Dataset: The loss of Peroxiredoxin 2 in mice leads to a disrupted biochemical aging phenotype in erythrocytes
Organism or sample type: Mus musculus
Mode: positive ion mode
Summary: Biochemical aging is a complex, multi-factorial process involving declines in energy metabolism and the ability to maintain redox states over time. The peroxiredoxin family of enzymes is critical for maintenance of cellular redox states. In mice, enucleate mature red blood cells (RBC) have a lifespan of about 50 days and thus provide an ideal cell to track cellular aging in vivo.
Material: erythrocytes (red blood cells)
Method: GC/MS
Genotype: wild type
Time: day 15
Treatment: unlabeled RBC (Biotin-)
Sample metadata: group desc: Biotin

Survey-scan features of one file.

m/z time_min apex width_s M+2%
204.6 15.26 8.7e4 3 -
357.1 15.26 7.4e4 2 -
192.1 15.26 1.4e5 2 -
295.1 15.26 6.8e4 2 -
313.1 15.27 6.4e4 1 -
415.1 15.27 1.0e5 3 -
96.0 15.28 3.2e5 4 -
265.1 15.28 1.5e5 3 -
328.2 15.28 7.1e4 2 -
206.2 15.28 2.9e5 5 -
267.2 15.28 1.3e5 3 -
299.2 15.28 7.5e4 2 -
103.0 15.28 7.3e4 2 -
279.0 15.28 6.2e4 1 -
343.0 15.28 1.3e5 10 -
324.8 15.28 1.2e5 3 -
189.2 15.28 9.4e4 2 -
223.1 15.28 9.0e4 2 -
326.4 15.29 1.1e5 2 -
179.2 15.29 8.8e4 1 -
401.1 15.29 9.2e4 2 -
430.6 15.29 6.2e4 2 -
204.2 15.30 7.9e4 5 -
205.2 15.30 1.6e5 4 -
431.1 15.30 8.1e4 4 -
279.2 15.30 6.2e4 1 -
72.4 15.31 2.2e5 2 -
96.9 15.31 1.1e5 2 -
250.5 15.31 7.9e4 1 -
149.1 15.32 9.5e4 2 -
357.0 15.32 7.3e4 2 -
203.2 15.32 6.6e4 1 -
204.8 15.32 1.0e5 2 -
117.0 15.32 9.4e4 4 -
284.1 15.32 6.2e4 3 -
399.1 15.32 6.1e4 3 -
354.3 15.32 8.3e4 1 -
189.1 15.32 7.0e4 1 -
268.2 15.32 6.6e4 2 -
415.1 15.33 1.1e5 4 -
190.2 15.33 8.4e4 2 -
146.6 15.33 2.4e5 2 -
266.7 15.33 1.5e5 2 -
59.0 15.33 1.0e5 3 -
338.6 15.33 6.9e4 1 -
295.0 15.33 6.1e4 1 -
278.7 15.34 6.2e4 2 -
69.1 15.34 6.2e4 3 -
192.5 15.34 1.6e5 3 -
145.1 15.34 7.7e4 4 -
325.1 15.35 1.9e5 7 -
355.1 15.35 1.8e5 3 -
249.0 15.35 1.0e5 1 -
71.9 15.35 8.6e4 4 -
299.2 15.35 7.4e4 1 -
149.0 15.36 8.5e4 2 -
146.0 15.36 6.1e4 4 -
203.7 15.37 6.9e4 1 -
131.2 15.37 8.5e4 2 -
339.2 15.37 6.8e4 4 -
339.7 15.38 9.0e4 5 -
119.1 15.38 8.6e4 2 -
77.1 15.38 7.1e4 3 -
194.2 15.39 6.7e4 5 -
222.2 15.39 7.8e4 1 -
251.0 15.39 7.2e4 1 -
59.3 15.39 6.9e4 4 -
279.0 15.39 6.9e4 2 -
429.1 15.40 1.8e5 9 -
415.1 15.40 1.1e5 3 -
328.0 15.40 7.6e4 2 -
356.1 15.40 7.2e4 3 -
219.1 15.40 7.2e4 2 -
134.1 15.40 8.3e4 4 -
269.2 15.40 8.7e4 2 -
96.9 15.40 7.5e4 1 -
133.0 15.41 2.5e5 13 -
59.1 15.41 8.9e4 4 -
357.2 15.41 7.0e4 1 -
149.2 15.41 1.1e5 1 -
416.2 15.41 7.9e4 1 -
179.0 15.42 7.8e4 3 -
96.6 15.42 7.5e4 1 -
195.1 15.42 6.9e4 6 -
279.9 15.43 1.0e5 1 -
430.1 15.44 8.5e4 3 -
119.0 15.44 1.1e5 1 -
489.2 15.44 6.7e4 1 -
205.4 15.45 1.4e5 2 -
266.2 15.45 1.0e5 1 -
163.0 15.45 1.1e5 3 -
134.4 15.45 7.3e4 3 -
279.5 15.45 6.2e4 3 -
96.9 15.46 6.6e4 2 -
280.0 15.46 9.4e4 1 -
197.2 15.46 7.2e4 2 -
196.7 15.47 7.1e4 1 -
340.3 15.48 1.1e5 3 -
239.1 15.48 7.0e4 2 -
72.0 15.48 1.2e5 3 -
343.3 15.49 7.4e4 2 -
131.1 15.49 7.0e4 2 -
431.2 15.49 7.3e4 2 -
248.7 15.49 6.4e4 3 -
149.4 15.49 6.3e4 2 -
266.3 15.50 8.0e4 3 -
72.4 15.50 2.3e5 1 -
280.3 15.50 1.3e5 4 -
177.1 15.50 9.6e4 3 -
119.1 15.50 8.5e4 2 -
117.1 15.50 7.6e4 1 -
205.8 15.51 1.9e5 3 -
401.1 15.52 7.6e4 4 -
265.1 15.53 1.4e5 1 -
145.5 15.53 9.4e4 1 -
430.2 15.53 1.3e5 1 -
134.3 15.53 6.7e4 2 -
279.5 15.53 6.3e4 2 -
204.9 15.54 1.3e5 2 -
415.0 15.54 9.2e4 5 -
249.1 15.54 1.0e5 2 -
210.2 15.55 8.6e4 5 -
268.1 15.55 7.9e4 5 -
250.9 15.55 6.6e4 4 -
134.0 15.55 6.4e4 4 -
189.2 15.55 6.6e4 4 -
179.1 15.55 6.4e4 6 -
342.1 15.55 1.8e5 6 -
293.1 15.55 7.1e4 3 -
117.2 15.56 8.0e4 2 -
71.8 15.56 7.0e4 5 -
431.2 15.56 6.3e4 2 -
96.9 15.56 8.3e4 3 -
203.0 15.56 6.5e4 1 -
132.0 15.56 6.3e4 2 -
193.0 15.57 2.2e5 2 -
415.2 15.57 9.3e4 8 -
295.2 15.57 7.2e4 1 -
133.1 15.58 2.3e5 10 -
131.0 15.58 8.1e4 1 -
103.1 15.59 7.0e4 2 -
204.2 15.60 8.1e4 8 -
279.5 15.60 6.5e4 2 -
266.3 15.60 6.4e4 2 -
148.1 15.60 1.4e5 8 -
221.3 15.60 1.3e5 2 -
204.7 15.61 1.2e5 4 -
96.7 15.61 9.8e4 2 -
313.1 15.62 6.8e4 1 -
119.3 15.62 6.7e4 2 -
190.2 15.62 8.4e4 3 -
344.1 15.64 7.6e4 2 -
340.4 15.64 1.1e5 6 -
195.1 15.64 7.4e4 6 -
222.4 15.65 6.9e4 2 -
313.1 15.65 6.9e4 2 -
280.4 15.65 1.2e5 3 -
133.6 15.65 7.8e4 1 -
253.1 15.65 6.6e4 7 -
132.2 15.66 6.3e4 5 -
96.6 15.66 1.4e5 1 -
134.9 15.67 6.8e4 3 -
163.1 15.67 6.6e4 5 -
295.2 15.67 6.2e4 4 -
191.3 15.68 1.9e5 3 -
266.2 15.68 7.1e4 4 -
219.2 15.68 6.4e4 3 -
339.5 15.69 8.7e4 2 -
71.4 15.70 6.8e4 3 -
430.9 15.70 6.4e4 2 -
72.5 15.70 3.2e5 1 -
194.1 15.70 8.8e4 2 -
399.2 15.70 7.7e4 2 -
133.9 15.70 7.0e4 2 -
401.1 15.71 7.8e4 6 -
251.1 15.71 7.0e4 2 -
279.1 15.71 6.7e4 1 -
204.5 15.71 1.2e5 2 -
219.2 15.72 6.3e4 1 -
87.1 15.72 6.2e4 2 -
210.2 15.72 7.7e4 2 -
249.0 15.73 1.3e5 2 -
268.2 15.73 7.0e4 1 -
205.3 15.73 1.7e5 2 -
77.1 15.73 7.4e4 9 -
269.1 15.73 6.7e4 2 -
356.1 15.74 7.3e4 2 -
431.0 15.74 6.7e4 2 -
160.6 15.74 6.3e4 2 -
131.1 15.74 8.8e4 1 -
176.7 15.74 8.4e4 2 -
279.5 15.74 7.1e4 4 -
103.0 15.74 6.1e4 3 -
197.1 15.75 7.9e4 1 -
134.1 15.75 6.7e4 2 -
415.1 15.76 1.1e5 6 -
149.0 15.76 7.6e4 1 -
190.5 15.77 1.3e5 4 -
95.6 15.77 1.2e5 3 -
325.0 15.77 1.5e5 9 -
